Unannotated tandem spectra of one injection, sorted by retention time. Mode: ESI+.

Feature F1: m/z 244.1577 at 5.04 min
85.0302 100
244.1577 33
185.0834 23
83.0509 12
60.0824 5
101.0616 4
55.0558 2
198.1149 2
144.1039 2
57.0351 1

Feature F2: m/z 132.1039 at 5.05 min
86.0982 100
104.0514 8
117.0593 7
69.0715 4
132.1033 4
115.0562 3
90.0566 2
105.0718 2
86.0617 2
87.1014 1
130.0671 1

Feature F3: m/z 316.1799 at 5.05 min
316.1797 100
85.0302 83
137.0617 37
109.0667 22
60.0824 14
81.0716 11
211.0995 10
257.1053 6
155.0724 3
144.1040 3
127.0774 2
57.0352 2
67.0559 1
173.0829 1
79.0560 1
93.0718 1
239.0952 1
221.0837 1
85.0666 1
91.0561 1

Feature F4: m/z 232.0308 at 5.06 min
152.0728 100
85.0302 65
110.0619 38
232.0308 19
173.0833 8
138.0569 7
60.0824 6
153.0806 3
144.1039 1
108.0464 1
111.0459 1
122.0619 1
214.1107 1
92.0515 1
100.0774 1
71.0507 1

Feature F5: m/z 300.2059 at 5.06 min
283.1788 100
89.0616 66
85.0302 55
139.0774 48
57.0352 37
133.0879 35
177.1144 14
60.0823 11
254.1542 7
241.1110 7
97.0667 5
72.0825 5
93.0717 5
95.0872 5
141.0685 5
113.0727 4
137.0619 4
172.0163 4
111.0822 4
160.9190 4
84.0465 4
83.0509 4

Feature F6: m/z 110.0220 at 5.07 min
87.0058 100
96.0111 16
78.0004 8
88.0060 2
82.0669 2
72.9388 2
90.9492 2
97.0114 2
65.0402 1

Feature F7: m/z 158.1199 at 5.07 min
112.1140 100
95.0873 19
69.0716 13
158.1197 12
56.0511 6
74.0254 6
125.0044 6
67.0559 3
70.0669 2
140.1088 2
106.9938 2
97.0093 2
113.0976 1

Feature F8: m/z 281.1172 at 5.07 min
120.0827 100
235.1109 38
281.1172 32
166.0886 30
70.0305 27
74.0254 15
103.0560 3
148.0268 3
131.0511 3
189.1044 3
107.0510 2
88.0411 2
263.1057 2
130.0670 2
130.0519 2
149.0618 2
218.0844 2
69.0715 1
148.1144 1
95.0874 1
55.0556 1
192.0174 1

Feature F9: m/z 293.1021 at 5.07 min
160.0626 100
132.0674 71
293.1010 43
114.0568 14
86.0619 14
88.0411 10
74.0618 9
102.0568 5
56.0511 5
60.0460 4
97.0667 3
136.0775 3
247.0945 2
104.0727 2
275.0531 2
162.0239 1
70.0669 1
84.0462 1
182.0840 1
276.0930 1

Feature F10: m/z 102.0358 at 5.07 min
85.0302 100
56.9664 27
79.0196 15
57.0351 13
60.0461 11
84.0462 10
87.0697 10
88.0250 9
56.0511 7
74.0618 7
61.0413 3
58.0668 2
70.0141 2
57.0716 1
97.0094 1

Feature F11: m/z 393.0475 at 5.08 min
313.0894 100
208.0455 66
166.0345 46
140.0184 43
182.0296 19
271.0784 10
216.0905 9
225.0716 9
295.0785 6
194.0300 5
130.0512 5
240.0910 4
84.0464 4
393.0473 4
162.0243 3
254.0518 3
108.0464 3
149.0079 3
300.1144 3
184.0453 2
138.0393 2
167.0186 2

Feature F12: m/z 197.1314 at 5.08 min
70.0668 100
134.0984 66
116.0725 50
82.0669 46
197.1311 45
84.0826 19
122.0337 8
130.0884 6
162.0936 5
121.0299 3
179.1198 2
84.0457 2
180.1035 2
68.9625 2
68.0511 2
169.1365 2
67.0561 1
151.1242 1
86.0979 1
140.0465 1
108.8433 1
83.9869 1

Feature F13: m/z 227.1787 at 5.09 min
100.1139 100
227.1784 54
209.1675 21
209.1318 21
125.0728 18
55.0559 10
83.0873 6
152.0443 4
153.0679 3
70.0668 3
191.1082 2
181.0452 1
155.0294 1
139.0888 1
151.0408 1
210.0395 1
117.1406 1

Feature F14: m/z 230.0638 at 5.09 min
189.0364 100
179.0519 60
207.0473 60
185.1311 48
126.0933 45
161.0411 32
97.0095 25
125.0044 24
225.0580 17
125.1094 16
55.0558 15
148.0207 10
70.0669 9
106.9938 9
212.0951 8
184.0995 7
171.0249 7
212.0525 6
143.1202 6
151.0566 6
130.0100 5
230.0633 5

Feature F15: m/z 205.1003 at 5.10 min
188.0731 100
146.0620 77
118.0670 19
144.0827 15
132.0825 8
159.0939 8
170.0622 4
143.0750 3
142.0673 2
205.1001 2
74.0253 2
130.0667 1
117.0720 1

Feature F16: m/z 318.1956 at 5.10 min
318.1954 100
85.0302 66
175.0989 25
157.0882 18
83.0873 18
60.0824 14
111.0823 9
259.1213 7
139.0773 7
55.0559 4
144.1041 4
69.0714 3
129.0928 2
93.0717 2
121.0669 2
95.0873 2
57.0351 2
241.1091 2
77.0071 2
55.0196 1
213.1150 1
67.0559 1

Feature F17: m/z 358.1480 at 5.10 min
313.0893 100
208.0455 63
166.0344 34
140.0184 30
182.0297 15
341.1851 15
271.0788 11
103.0407 10
225.0723 7
295.0794 7
89.0615 7
87.0458 4
130.0518 4
162.0241 3
133.0880 3
194.0298 3
184.0452 3
108.0464 3
253.0673 3
254.0518 3
84.0463 2
86.0984 2

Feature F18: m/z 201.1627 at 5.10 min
145.1356 100
86.0982 86
128.1089 68
201.1624 59
114.0932 40
142.1247 37
131.1198 37
159.1515 31
72.0825 24
72.0461 10
86.0618 5
57.0351 5
183.1517 5
60.0459 4
69.0715 4
128.9524 4
55.9359 4
155.9768 3
113.1093 3
129.9545 3
161.0408 3
71.0509 3

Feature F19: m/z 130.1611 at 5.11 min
130.1609 100
97.0094 90
84.0826 49
84.0462 34
57.0715 28
120.0254 25
74.0981 23
78.9988 9
125.0043 3
60.9880 3
56.0510 3
125.9627 2
67.0557 2
103.0562 2
70.0666 2
71.0509 2
112.0775 1
85.0666 1
57.0351 1
76.9497 1
55.0558 1
102.0151 1

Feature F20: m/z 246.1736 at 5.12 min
85.0302 100
246.1733 55
187.0990 14
60.0824 9
85.0665 3
57.0715 3
144.1042 2
146.0621 1
57.0351 1

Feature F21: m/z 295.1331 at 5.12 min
120.0827 100
166.0886 62
84.0462 35
295.1330 30
186.0937 8
130.0516 7
278.1065 6
208.0454 6
232.1000 5
103.0560 5
166.0343 4
131.0516 4
149.0616 3
107.0510 2
102.0567 1
56.0511 1

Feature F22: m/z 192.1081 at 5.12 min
128.1089 100
175.0812 46
69.0716 44
115.0773 25
61.0123 15
97.0667 12
108.0497 11
57.0715 9
73.0665 7
90.0391 4
192.1055 4
87.0280 3
146.0620 3
146.0985 2
128.0212 2
129.0388 2
85.0666 2
107.9618 1
168.9802 1
174.0975 1

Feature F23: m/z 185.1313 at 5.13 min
126.0933 100
185.1310 26
125.1093 22
98.0619 14
143.1199 14
100.0776 6
116.9741 3
84.9615 2
132.9690 2
115.9660 2
135.0575 2
164.1101 1
117.9817 1
161.9722 1
86.0982 1
167.1088 1
114.9581 1

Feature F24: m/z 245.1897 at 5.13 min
188.0732 100
60.0824 64
146.0621 63
118.0670 15
144.0828 12
85.0302 8
86.0335 4
170.0624 4
142.0673 1
143.0749 1
117.0720 1

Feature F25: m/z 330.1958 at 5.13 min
330.1954 100
85.0302 57
123.0823 35
151.0774 27
60.0824 13
95.0873 12
81.0716 7
105.0717 6
169.0883 5
106.0517 4
253.1106 3
86.0982 3
144.1040 3
79.0558 2
109.0665 2
133.0666 2
225.1154 2
67.0558 2
84.0460 2
57.0351 2
60.0458 1
141.0930 1

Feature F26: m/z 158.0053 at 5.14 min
125.0044 100
97.0094 39
83.0509 30
112.1140 27
106.9938 26
55.0558 13
78.9988 12
95.0874 6
112.0776 6
148.0206 6
140.1091 5
69.0716 4
98.0620 3
130.0674 3
56.0511 3
55.9360 3
120.0257 2
130.0100 2
84.0826 2
70.0668 2
158.0050 1
146.9631 1

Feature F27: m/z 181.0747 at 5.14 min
181.0751 100
135.0573 89
124.0411 49
96.0462 34
124.0522 32
142.0631 9
163.0524 5
78.0353 2
137.0840 2
138.0682 1
106.0304 1
69.0460 1

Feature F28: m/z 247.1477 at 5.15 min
188.0732 100
60.0824 63
146.0620 59
118.0670 14
144.0826 11
247.1475 10
85.0302 7
170.0625 5
86.0337 4
143.0749 2
68.0820 2
142.0668 1
117.0719 1

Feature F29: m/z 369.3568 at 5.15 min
369.3563 100
147.1188 23
95.0873 17
109.1031 16
81.0717 16
161.1347 15
105.0718 9
135.1187 9
93.0716 8
119.0875 8
83.0872 8
67.0559 7
69.0715 7
107.0873 7
175.1507 7
149.1345 7
133.1030 6
121.1031 6
55.0558 5
57.0714 5
123.1185 4
79.0561 4

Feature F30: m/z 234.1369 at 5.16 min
104.0725 100
234.1365 24
216.1261 12
202.1101 11
88.0411 10
72.0461 9
184.0993 7
130.0518 6
124.0777 5
85.0666 5
103.0771 4
87.0459 4
198.1153 4
57.0715 4
98.0255 3
59.0508 3
188.0769 3
142.0883 3
116.0360 3
67.0559 2
95.0510 2
90.0567 2

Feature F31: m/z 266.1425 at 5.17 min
85.0302 100
266.1422 52
207.0681 19
105.0353 7
60.0824 5
144.1042 3
123.0456 2
220.1366 2
57.0350 2

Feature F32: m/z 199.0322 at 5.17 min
125.0044 100
158.0050 41
176.0158 40
106.9938 35
74.0981 30
97.0094 27
144.0388 15
195.0903 14
100.0776 9
101.1091 9
78.9988 7
167.0552 7
92.9878 7
146.9634 6
85.0301 6
127.0360 5
56.9665 5
128.9528 5
135.0333 5
176.0601 5
148.0204 5
156.0484 4

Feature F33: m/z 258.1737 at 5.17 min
85.0302 100
258.1734 54
199.0991 17
97.0666 9
60.0824 6
115.0773 3
69.0715 3
55.0195 3
144.1038 2
73.0302 1
57.0351 1

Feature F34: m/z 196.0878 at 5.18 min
139.0720 100
138.0680 41
111.0766 11
110.0731 9
69.0464 4
111.0699 2
83.0621 2
84.0654 2

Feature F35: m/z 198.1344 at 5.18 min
198.1346 100
72.0825 26
70.0668 19
73.0858 18
170.1395 13
125.0044 11
71.0701 11
98.0619 9
99.0652 7
125.1174 6
174.9878 5
142.1440 4
176.0159 4
158.0050 4
144.9681 3
100.0774 3
106.9937 3
126.9576 3
155.0791 3
101.0809 3
124.1141 2
97.0094 2

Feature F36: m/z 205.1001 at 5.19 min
188.0732 100
146.0621 69
118.0670 18
144.0828 12
159.0941 8
132.0828 7
170.0625 4
143.0749 3
205.1002 2
120.0828 2
130.0672 2
142.0673 1
117.0716 1
160.0782 1
74.0255 1

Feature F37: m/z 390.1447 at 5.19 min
137.0616 100
197.0836 54
179.0727 47
214.1101 8
85.0301 6
390.1438 6
151.0775 5
141.0203 4
95.0144 3
337.0958 2
113.0252 2
131.0363 2
73.0300 1
194.0687 1
96.9523 1
144.0832 1
159.0316 1

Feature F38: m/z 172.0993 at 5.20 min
126.0933 100
172.0992 48
148.9791 46
130.9683 16
125.9628 12
70.0305 11
107.9522 11
89.9417 10
72.0824 7
59.0508 7
108.0826 7
68.0511 6
70.0668 6
84.0461 5
98.0984 5
71.9310 4
55.0559 4
57.0715 4
154.0879 4
81.0716 3
98.0617 3
84.0824 3

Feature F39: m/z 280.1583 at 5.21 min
85.0302 100
280.1579 61
60.0824 10
91.0559 8
221.0837 6
144.1040 3
57.0351 2
121.0861 1
120.0826 1

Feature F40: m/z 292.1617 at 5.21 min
292.1615 100
75.0280 73
103.0594 33
85.0302 26
89.0437 17
131.0545 12
60.0824 10
233.0873 9
144.1039 4
130.0880 3
160.0625 2
55.0557 2
133.0338 2
149.0649 1
60.0853 1
132.0670 1
159.0669 1
84.0826 1
74.9914 1
185.0832 1
144.1806 1

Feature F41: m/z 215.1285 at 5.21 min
215.1284 100
86.0982 32
159.1514 28
142.1247 18
133.1031 7
145.1357 7
86.0619 4
198.0612 4
128.1090 3
156.0501 2
105.0717 2
108.0462 2
134.1110 2
69.0715 2
57.0350 2
74.0982 1
96.9534 1
119.0872 1
95.0873 1
197.1680 1
71.0509 1
72.0824 1

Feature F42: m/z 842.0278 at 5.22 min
842.0273 100
72.0825 99
58.0668 23
665.9918 16
203.0732 9
576.9103 4
184.0764 2
394.1712 2
836.8244 2
70.0666 2
480.0739 2
86.0981 2
84.9258 1
301.9706 1

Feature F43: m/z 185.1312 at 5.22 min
126.0933 100
185.1310 64
86.0982 56
125.1093 21
140.1089 21
98.0618 15
143.1198 13
114.0932 12
112.1141 12
157.1356 10
72.0461 8
100.0774 8
114.9580 5
132.9687 4
69.0715 4
84.9615 4
116.9741 4
115.9660 3
117.9815 3
161.9717 3
91.0563 2
85.0302 2

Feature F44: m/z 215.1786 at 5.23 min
86.0982 100
145.1356 90
215.1778 59
128.1089 46
159.1515 44
142.1247 29
198.0612 11
156.1405 10
173.1676 9
133.1033 9
72.0462 9
108.0460 6
71.0509 6
86.0618 6
156.0501 6
69.0714 5
72.0825 5
197.1678 4
105.0717 4
134.1109 4
57.0351 3
60.0459 3

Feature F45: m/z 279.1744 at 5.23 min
120.0827 100
86.0982 38
279.1741 18
199.0645 10
108.0462 8
149.0254 6
157.0535 5
85.0302 4
109.0487 4
156.0502 4
166.0884 4
103.0560 3
165.0936 3
198.0616 3
120.0468 2
132.1039 2
233.1677 2
123.0814 2
81.0717 2
95.0873 2
57.0714 2
158.0460 1

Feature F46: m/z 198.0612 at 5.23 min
108.0463 100
156.0499 82
198.0610 40
109.0541 31
174.9890 8
151.0649 7
125.0043 6
150.0569 6
126.9573 5
144.9681 5
72.0823 4
156.0145 4
53.9406 3
141.0261 3
73.0859 2
176.0156 2
106.9937 2
80.0512 2
70.0668 2
158.0049 2
156.9681 2
115.9659 2

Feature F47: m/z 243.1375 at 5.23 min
130.0518 100
84.0462 78
86.0982 54
197.1313 45
243.1380 42
69.0716 36
129.0676 31
147.0783 25
132.1039 19
114.0932 14
226.1105 13
225.1627 11
101.0726 10
97.0667 8
83.0622 8
141.1040 6
113.1093 4
81.0718 4
58.0668 4
85.0412 4
84.0824 4
169.0996 3

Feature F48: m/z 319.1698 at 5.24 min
319.1694 100
85.0302 73
130.0671 63
176.0730 12
60.0825 9
260.0956 5
144.1037 3
57.0350 2
260.8504 1
148.1688 1

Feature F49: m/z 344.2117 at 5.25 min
344.2113 100
85.0302 55
95.0874 24
119.0875 16
60.0825 13
165.0935 11
137.0981 11
239.1309 11
147.0825 10
109.1033 4
91.0560 4
144.1037 3
67.0560 3
285.1368 2
93.0714 2
267.1248 2
57.0351 2
183.1042 1
105.0717 1
123.0826 1
155.1090 1
259.0790 1

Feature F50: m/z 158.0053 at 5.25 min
125.0045 100
97.0095 40
106.9938 23
97.0666 19
78.9988 11
69.0716 10
112.1140 8
148.0206 8
97.1030 5
55.0558 4
95.0874 4
112.0776 4
140.1091 3
130.0667 3
120.0254 2
130.0100 2
55.9360 2
70.0668 2
158.0048 2
84.0825 2
84.0463 1
153.9577 1

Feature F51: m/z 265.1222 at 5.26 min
130.0518 100
84.0462 32
91.0560 25
136.0776 16
129.0677 12
147.0784 12
265.1215 8
83.0622 5
248.0949 5
101.0728 3
247.1110 3
102.0568 2
219.1156 1

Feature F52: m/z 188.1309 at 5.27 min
100.0776 100
146.0621 50
118.0671 18
144.0828 11
118.0880 4
170.0623 4
101.0614 3
143.0748 3
71.0509 3
142.0670 2
56.0511 2
117.0720 1
188.1303 1

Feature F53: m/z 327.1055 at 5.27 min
140.0184 100
208.0455 79
327.1052 63
166.0344 54
182.0295 41
285.0941 38
295.0786 29
144.0677 15
176.0401 7
108.0464 7
84.0461 7
253.0670 5
149.0078 5
194.0295 5
268.0674 4
309.0942 4
102.0568 3
262.9838 3
184.0456 3
243.0825 3
148.0207 2
167.0187 2

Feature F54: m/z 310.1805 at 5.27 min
130.0518 100
265.1218 61
84.0462 26
91.0561 16
136.0777 13
129.0678 12
147.0786 10
248.0953 9
247.1105 5
83.0621 4
101.0728 4
102.0569 2
96.9492 2
208.0089 1
219.1160 1
287.9646 1

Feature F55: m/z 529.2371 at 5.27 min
130.0518 100
265.1217 99
136.0776 41
84.0463 35
91.0561 27
96.9489 12
129.0677 12
516.6243 10
147.0784 8
516.6906 7
147.1835 6
221.8980 6
304.1938 6
120.0819 6
285.3521 5
223.1949 5
83.0623 5
67.9953 5

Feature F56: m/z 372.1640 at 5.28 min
327.1052 100
140.0184 42
208.0455 40
182.0294 23
166.0344 22
285.0945 13
295.0783 8
144.0674 6
89.0614 5
355.2012 4
176.0397 4
73.0301 4
268.0682 4
253.0678 3
108.0460 3
194.0295 3
309.0952 3
84.0463 2
133.0874 2
68.0260 2
117.0561 2
243.0825 2

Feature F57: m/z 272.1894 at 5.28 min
85.0302 100
272.1892 87
213.1150 16
83.0873 9
60.0824 8
111.0823 4
144.1039 2
129.0927 1

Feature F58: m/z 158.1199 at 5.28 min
125.0044 100
158.1197 47
97.0094 40
106.9938 26
97.0666 18
141.0827 16
78.9988 12
112.1140 9
69.0716 8
148.0204 7
55.9360 6
95.0873 6
55.0558 5
67.0559 5
97.1030 4
130.0668 4
146.9635 4
70.0668 3
130.0097 3
112.0777 3
141.0202 3
128.9529 3

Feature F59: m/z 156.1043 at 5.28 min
139.0773 100
67.0559 30
95.0874 27
156.1041 19
93.0717 9
111.0823 9
55.0558 4

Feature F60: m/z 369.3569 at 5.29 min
369.3564 100
147.1188 24
81.0716 21
95.0874 20
109.1031 19
161.1347 18
135.1187 15
83.0873 11
67.0559 10
107.0873 10
105.0717 10
130.0671 9
93.0717 9
69.0716 9
119.0874 8
121.1031 8
175.1502 8
133.1032 8
149.1347 7
57.0716 6
55.0558 5
123.1187 5

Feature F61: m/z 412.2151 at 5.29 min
412.2149 100
104.1089 74
184.0759 72
86.0982 33
125.0017 17
60.0825 14
67.0559 6
109.1031 6
229.1466 3
71.0747 3
394.2028 3
98.9860 1
58.0668 1
81.0717 1

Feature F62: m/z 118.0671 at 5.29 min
72.0825 100
118.0670 100
53.0402 34
95.0509 20
55.0558 11
105.0465 5
81.0354 3
77.0403 2
73.0301 2
51.0245 2
55.0195 1
58.0667 1

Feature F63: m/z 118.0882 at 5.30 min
72.0825 100
53.0402 44
95.0509 27
55.0558 11
118.0881 6
68.1020 6
105.0465 5
81.0350 3
55.0194 2
77.0404 2

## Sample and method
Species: Homo sapiens
Study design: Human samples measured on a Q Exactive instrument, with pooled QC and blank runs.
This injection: method: Q Exactive
Dataset: data grenoble-08-06-2020-blabla
